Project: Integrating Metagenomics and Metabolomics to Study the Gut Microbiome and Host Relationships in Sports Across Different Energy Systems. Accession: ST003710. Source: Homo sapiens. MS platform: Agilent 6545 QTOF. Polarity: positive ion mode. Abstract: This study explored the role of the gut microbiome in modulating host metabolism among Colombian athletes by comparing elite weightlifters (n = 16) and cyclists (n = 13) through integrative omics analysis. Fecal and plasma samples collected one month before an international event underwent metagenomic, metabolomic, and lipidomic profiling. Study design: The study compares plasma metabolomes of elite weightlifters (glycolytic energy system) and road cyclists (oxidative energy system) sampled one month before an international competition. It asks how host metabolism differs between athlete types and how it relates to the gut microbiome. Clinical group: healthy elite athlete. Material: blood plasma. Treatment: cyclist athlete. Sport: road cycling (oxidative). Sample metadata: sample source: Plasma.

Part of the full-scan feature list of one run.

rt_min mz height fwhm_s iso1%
13.90 388.395 6.7e3 5 30
13.90 456.405 6.0e3 4 -
13.90 725.557 1.7e3 15 -
13.90 864.487 1.7e3 29 -
13.90 909.511 1.5e3 43 -
13.90 536.166 1.4e3 56 -
13.90 823.532 1.4e3 10 -
13.90 732.656 1.3e3 7 -
13.91 798.611 2.1e3 8 -
13.91 253.253 2.0e3 16 -
13.91 453.356 1.5e3 15 -
13.91 726.557 1.5e3 7 -
13.91 577.408 1.3e3 28 -
13.91 461.326 1.2e3 9 -
13.93 447.347 4.2e3 19 -
13.93 750.501 2.2e3 9 -
13.93 835.664 1.7e3 34 -
13.93 886.498 1.7e3 20 -
13.93 177.112 1.4e3 21 -
13.93 931.498 1.4e3 40 -
13.93 352.322 1.3e3 6 -
13.95 449.325 2.4e3 4 -
13.95 223.169 1.8e3 10 -
13.95 822.591 1.6e3 11 -
13.95 807.630 1.5e3 45 -
13.95 392.316 1.3e3 5 -
13.95 473.361 1.2e3 19 -
13.95 631.454 1.2e3 5 -
13.95 295.228 1.2e3 6 -
13.96 536.408 6.1e3 6 45
13.96 732.607 4.4e3 11 -
13.96 579.499 2.1e3 19 -
13.96 279.094 1.7e3 44 -
13.96 764.560 1.7e3 54 -
13.96 222.113 1.5e3 22 -
13.96 503.376 1.5e3 10 -
13.96 817.592 1.5e3 44 -
13.96 785.713 1.5e3 8 -
13.96 459.307 1.4e3 10 -
13.96 800.535 1.4e3 6 -
13.96 854.702 1.3e3 14 -
13.96 923.493 1.2e3 29 -
13.98 904.479 6.6e3 45 63
13.98 479.372 4.7e3 5 -
13.98 788.669 3.5e3 11 -
13.98 706.475 2.5e3 9 -
13.98 798.631 1.9e3 52 -
13.98 930.492 1.9e3 41 -
13.98 298.365 1.8e3 11 -
13.98 718.559 1.8e3 11 -
13.98 856.583 1.6e3 30 -
13.98 720.585 1.4e3 12 -
13.98 896.451 1.3e3 13 -
13.98 230.248 1.3e3 7 -
13.98 924.485 1.2e3 15 -
13.98 878.462 1.2e3 10 -
13.98 535.400 1.2e3 17 -
14.00 821.531 3.1e3 49 -
14.00 791.578 2.8e3 63 -
14.00 797.588 2.3e3 21 75
14.00 283.264 1.9e3 54 -
14.00 475.340 1.7e3 11 -
14.00 750.542 1.6e3 50 -
14.00 848.552 1.5e3 8 -
14.00 910.515 1.5e3 40 -
14.00 158.154 1.4e3 5 -
14.00 149.036 1.4e3 13 -
14.00 861.498 1.4e3 25 -
14.00 597.509 1.3e3 18 -
14.01 428.338 3.9e3 4 -
14.01 820.619 2.1e3 25 -
14.01 121.028 1.9e3 61 -
14.01 429.338 1.9e3 16 -
14.01 570.459 1.3e3 7 -
14.01 748.579 1.3e3 8 -
14.01 928.487 1.2e3 9 -
14.01 105.033 1.2e3 19 -
14.03 377.341 1.9e3 21 -
14.03 319.285 1.5e3 9 -
14.03 585.375 1.4e3 22 -
14.04 97.029 3.4e3 4 -
14.04 129.055 2.1e3 5 -
14.04 139.076 1.7e3 4 -
14.04 558.380 1.4e3 5 -
14.06 587.216 8.2e3 4 -
14.06 57.070 7.2e3 5 -
14.06 87.081 6.9e3 4 -
14.06 333.171 6.5e3 4 -
14.06 81.070 6.2e3 5 -
14.06 103.039 6.2e3 4 -
14.06 117.070 6.1e3 4 -
14.06 57.034 5.9e3 4 -
14.06 247.134 5.7e3 4 -
14.06 85.029 5.7e3 4 -
14.06 123.081 5.6e3 4 -
14.06 251.128 5.6e3 5 -
14.06 141.091 5.4e3 5 -
14.06 135.081 5.4e3 5 -
14.06 544.361 5.0e3 4 -
14.06 117.055 4.6e3 5 -
14.06 83.086 4.5e3 4 -
14.06 69.070 4.5e3 9 -
14.06 69.034 4.4e3 3 -
14.06 97.065 4.4e3 4 -
14.06 99.081 4.3e3 5 -
14.06 335.186 4.3e3 4 -
14.06 221.118 4.1e3 3 -
14.06 99.044 4.1e3 4 -
14.06 217.159 4.0e3 4 -
14.06 120.057 4.0e3 5 -
14.06 93.070 3.8e3 5 -
14.06 60.045 3.7e3 4 -
14.06 134.126 3.6e3 4 -
14.06 79.054 3.5e3 4 -
14.06 103.075 3.5e3 4 -
14.06 187.112 3.2e3 4 -
14.06 71.049 2.9e3 4 -
14.06 301.181 2.9e3 4 -
14.06 255.175 2.8e3 4 -
14.06 55.055 2.7e3 10 -
14.06 115.039 2.7e3 4 -
14.06 625.396 2.6e3 5 -
14.06 115.076 2.6e3 4 -
14.06 150.113 2.5e3 5 -
14.06 543.344 2.5e3 4 -
14.06 83.049 2.4e3 4 -
14.06 662.448 2.4e3 13 -
14.06 190.143 2.3e3 4 -
14.06 303.196 2.2e3 4 -
14.06 511.287 2.1e3 5 -
14.06 117.091 1.8e3 7 -
14.06 574.374 1.7e3 4 -
14.06 67.055 1.7e3 7 -
14.06 172.130 1.5e3 4 -
14.08 187.097 4.1e3 4 -
14.08 102.092 3.1e3 5 -
14.08 584.489 2.1e3 10 -
14.08 141.114 1.9e3 13 -
14.08 145.102 1.6e3 10 -
14.08 71.086 1.2e3 12 -
14.09 194.118 4.8e3 54 -
14.09 675.542 1.5e3 15 -
14.11 297.083 6.6e3 4 -
14.11 746.569 4.5e3 42 -
14.11 102.955 1.6e3 27 -
14.13 618.422 3.1e3 6 48
14.13 767.535 2.1e3 11 -
14.13 185.080 1.9e3 8 -
14.13 775.604 1.6e3 13 -
14.13 764.521 1.5e3 6 -
14.13 346.009 1.3e3 7 -
14.13 702.565 1.3e3 6 -
14.14 702.538 3.5e3 9 -
14.14 771.571 2.1e3 12 -
14.14 717.556 1.8e3 38 -
14.14 114.091 1.4e3 11 -
14.14 800.614 1.4e3 5 -
14.14 71.941 1.4e3 10 -
14.16 344.262 5.3e3 7 -
14.16 520.335 1.8e3 11 -
14.16 568.477 1.8e3 14 -
14.16 590.449 1.5e3 9 -
14.16 592.468 1.3e3 9 -
14.16 74.938 1.2e3 10 -
14.18 121.064 5.8e3 6 -
14.18 805.617 2.3e3 6 -
14.18 479.334 2.1e3 56 -
14.18 309.204 2.0e3 20 -
14.18 762.642 1.7e3 7 -
14.18 600.468 1.6e3 17 -
14.18 239.165 1.2e3 5 -
14.19 407.352 8.0e3 5 -
14.19 335.295 6.8e3 7 -
14.19 389.342 5.1e3 5 -
14.19 445.120 4.3e3 9 -
14.19 658.511 4.0e3 9 68
14.19 251.047 3.8e3 6 -
14.19 425.364 2.8e3 7 -
14.19 207.032 2.4e3 8 -
14.19 788.556 2.4e3 9 -
14.19 433.330 1.8e3 9 -
14.19 574.397 1.7e3 9 -
14.19 466.361 1.6e3 9 -
14.19 121.072 1.6e3 16 -
14.19 888.503 1.4e3 9 -
14.19 791.627 1.2e3 6 -
14.21 371.101 6.1e3 5 34
14.21 225.043 5.0e3 7 -
14.21 732.603 4.9e3 9 -
14.21 575.393 3.2e3 6 -
14.21 149.045 2.9e3 14 -
14.21 355.070 2.9e3 9 -
14.21 282.053 2.6e3 8 -
14.21 225.060 2.2e3 8 -
14.21 521.422 2.0e3 4 -
14.21 561.413 1.8e3 10 -
14.21 98.972 1.7e3 70 -
14.21 517.388 1.7e3 12 -
14.23 279.232 8.2e3 5 20
14.23 374.303 6.3e3 6 -
14.23 501.394 4.7e3 8 -
14.23 614.484 4.7e3 10 45
14.23 352.340 3.8e3 9 -
14.23 485.353 3.1e3 9 -
14.23 541.386 2.9e3 7 -
14.23 502.396 2.8e3 4 -
14.23 718.571 2.4e3 8 63
14.23 536.403 1.8e3 5 -
14.23 352.357 1.8e3 21 -
14.23 523.292 1.6e3 7 -
14.23 59.931 1.6e3 31 -
14.24 495.365 1.7e3 6 -
14.24 812.551 1.7e3 5 -
14.24 612.506 1.5e3 10 -
14.24 836.672 1.4e3 18 -
14.24 431.391 1.3e3 16 -
14.26 400.249 6.3e3 4 -
14.26 531.367 2.7e3 16 -
14.26 405.204 2.6e3 4 -
14.26 177.127 1.8e3 6 -
14.26 530.367 1.7e3 12 -
14.26 718.598 1.6e3 12 -
14.26 766.653 1.2e3 12 -
14.28 746.605 4.7e3 38 -
14.28 314.271 3.9e3 5 -
14.28 473.324 2.3e3 13 -
14.28 485.382 2.0e3 9 -
14.28 719.540 1.7e3 29 -
14.28 299.259 1.6e3 6 -
14.29 403.358 5.3e3 7 -
14.29 570.458 5.0e3 10 36
14.29 263.237 4.3e3 8 -
14.29 479.373 3.3e3 5 -
14.29 848.593 2.5e3 6 -
14.29 313.274 2.5e3 5 -
14.29 421.368 2.3e3 5 -
14.29 433.368 2.0e3 19 -
14.29 797.656 1.9e3 31 -
14.29 97.102 1.9e3 7 -
14.29 132.101 1.7e3 12 -
14.29 789.678 1.6e3 5 -
14.29 118.967 1.5e3 14 -
14.31 509.382 7.3e3 4 27
14.31 387.312 5.0e3 5 -
14.31 326.306 3.4e3 5 -
14.31 797.588 3.2e3 11 -
14.31 861.501 1.8e3 40 -
14.31 115.964 1.6e3 46 -
14.31 405.372 1.3e3 8 -
14.33 526.432 5.1e3 9 39
14.33 728.588 2.6e3 12 -
14.33 889.528 2.4e3 55 -
14.33 475.379 1.5e3 5 -
14.33 549.413 1.5e3 19 -
14.33 826.560 1.5e3 14 -
14.33 854.462 1.4e3 15 -
14.33 436.350 1.3e3 8 -
14.33 282.251 1.2e3 11 -
14.33 923.494 1.2e3 16 -
14.33 902.485 1.2e3 14 -
14.34 428.338 3.0e3 4 -
14.34 195.122 2.8e3 15 -
14.34 239.149 1.7e3 6 -
14.34 158.154 1.7e3 8 -
14.34 503.332 1.3e3 9 -
14.34 865.525 1.2e3 11 -
14.36 766.533 4.1e3 18 -
14.36 798.627 2.9e3 18 -
14.36 450.320 2.6e3 9 -
14.36 555.366 2.4e3 5 -
14.36 102.092 1.8e3 13 -
14.37 562.424 5.7e3 6 42
14.37 482.406 4.5e3 12 -
14.37 475.340 4.2e3 13 38
14.37 435.347 3.4e3 15 -
14.37 568.429 3.0e3 19 -
14.37 788.557 3.0e3 17 -
14.37 579.498 2.5e3 15 -
14.37 417.337 1.8e3 8 -
14.37 886.509 1.8e3 13 -
14.37 800.547 1.2e3 7 -
14.39 547.521 4.9e3 19 55
14.39 147.081 3.4e3 5 -
14.39 561.415 1.3e3 8 -
14.41 619.492 7.1e3 31 -
14.41 337.201 5.6e3 5 -
14.41 438.379 3.0e3 10 -
14.41 587.512 2.8e3 19 -
14.41 781.618 2.5e3 22 -
14.41 461.325 2.0e3 22 -
14.41 778.571 1.8e3 8 -
14.41 575.466 1.7e3 21 -
14.41 393.321 1.6e3 24 -
14.41 295.228 1.4e3 7 -
14.41 764.597 1.3e3 13 -
14.42 467.374 7.8e3 5 35
14.42 449.363 5.8e3 5 46
14.42 431.353 2.9e3 6 -
14.42 718.580 2.5e3 13 -
14.42 453.357 2.2e3 15 -
14.42 678.506 1.8e3 18 -
14.42 503.376 1.7e3 14 -
14.42 802.536 1.7e3 21 -
14.42 223.170 1.7e3 17 -
14.42 811.742 1.3e3 12 -
14.42 727.574 1.3e3 19 -
14.42 569.430 1.3e3 13 -
14.44 420.215 7.1e3 4 -
14.44 788.670 4.9e3 25 -
14.44 57.935 3.8e3 59 -
14.44 515.370 1.9e3 12 -
14.44 922.462 1.6e3 50 -
14.44 141.114 1.6e3 11 -
14.44 890.524 1.6e3 36 -
14.44 597.509 1.6e3 19 -
14.44 658.510 1.6e3 7 -
14.44 607.450 1.4e3 18 -
14.44 826.566 1.4e3 6 -
14.44 520.337 1.4e3 16 -
14.46 121.028 4.5e3 5 -
14.46 355.070 2.9e3 4 -
14.46 296.129 2.5e3 4 -
14.46 804.666 2.1e3 19 -
14.46 728.584 2.0e3 17 -
14.46 437.194 1.8e3 5 -
14.46 121.040 1.6e3 8 -
14.46 911.522 1.4e3 21 -
14.46 887.508 1.3e3 14 -
14.47 85.942 3.8e3 74 -
14.47 864.488 2.0e3 57 -
14.47 614.485 2.0e3 8 -
14.47 716.564 1.9e3 19 -
14.47 587.425 1.6e3 11 -
14.47 721.593 1.3e3 17 -
14.47 776.567 1.3e3 8 -
14.49 100.957 6.3e3 130 -
14.49 716.518 5.7e3 5 45
14.49 544.458 1.5e3 13 -
14.51 171.138 3.9e3 4 -
14.51 80.940 2.6e3 109 -
14.51 755.575 2.5e3 7 -
14.51 799.541 2.3e3 46 -
14.51 277.216 1.6e3 11 -
14.51 97.101 1.6e3 10 -
14.51 609.472 1.5e3 6 -
14.51 799.573 1.3e3 8 -
14.52 311.314 2.8e3 13 -
14.52 423.346 2.5e3 11 -
14.52 299.258 2.2e3 4 -
14.52 771.572 2.1e3 11 -
14.52 405.337 2.0e3 22 -
14.52 594.484 1.5e3 23 -
14.52 400.416 1.4e3 5 -
14.52 838.663 1.3e3 7 -
14.54 533.383 4.4e3 13 -
14.54 511.396 2.4e3 8 -
14.54 565.411 2.1e3 13 -
14.54 319.298 1.8e3 7 -
14.54 121.072 1.7e3 11 -
14.54 383.204 1.6e3 11 -
14.54 776.572 1.4e3 8 -
14.54 600.468 1.2e3 8 -
14.56 672.490 6.1e3 5 47
14.56 781.612 3.2e3 5 -
14.56 493.351 3.1e3 6 -
14.56 886.510 2.2e3 17 -
14.56 907.494 2.2e3 56 -
14.56 309.204 1.6e3 10 -
14.57 552.403 6.0e3 6 34
14.57 479.372 2.4e3 26 -
14.57 719.574 2.2e3 14 -
14.57 719.540 2.1e3 9 -
14.57 506.359 2.1e3 25 -
14.57 551.467 1.6e3 16 -
14.57 779.603 1.4e3 13 -
14.59 507.273 5.2e3 4 -
14.59 543.398 2.5e3 11 80
14.59 920.455 2.5e3 56 79
14.59 177.112 1.9e3 38 -
14.59 533.457 1.7e3 16 -
14.59 114.092 1.7e3 22 -
14.59 912.522 1.7e3 18 -
14.59 592.468 1.4e3 10 -
14.59 376.320 1.4e3 9 -
14.59 601.479 1.4e3 21 -
14.59 904.537 1.4e3 14 -
14.59 934.522 1.2e3 19 -
14.61 904.478 7.0e3 58 72
14.61 391.357 2.7e3 22 -
14.61 417.337 2.4e3 6 -
14.61 684.563 2.4e3 24 61
14.61 433.368 2.1e3 18 -
14.61 84.946 2.1e3 99 -
14.61 536.166 2.0e3 18 -
14.61 577.408 1.7e3 43 -
14.61 946.470 1.4e3 27 -
14.62 390.314 4.5e3 4 -
14.62 355.071 2.8e3 8 -
14.62 453.358 2.7e3 8 -
14.62 389.342 2.1e3 10 -
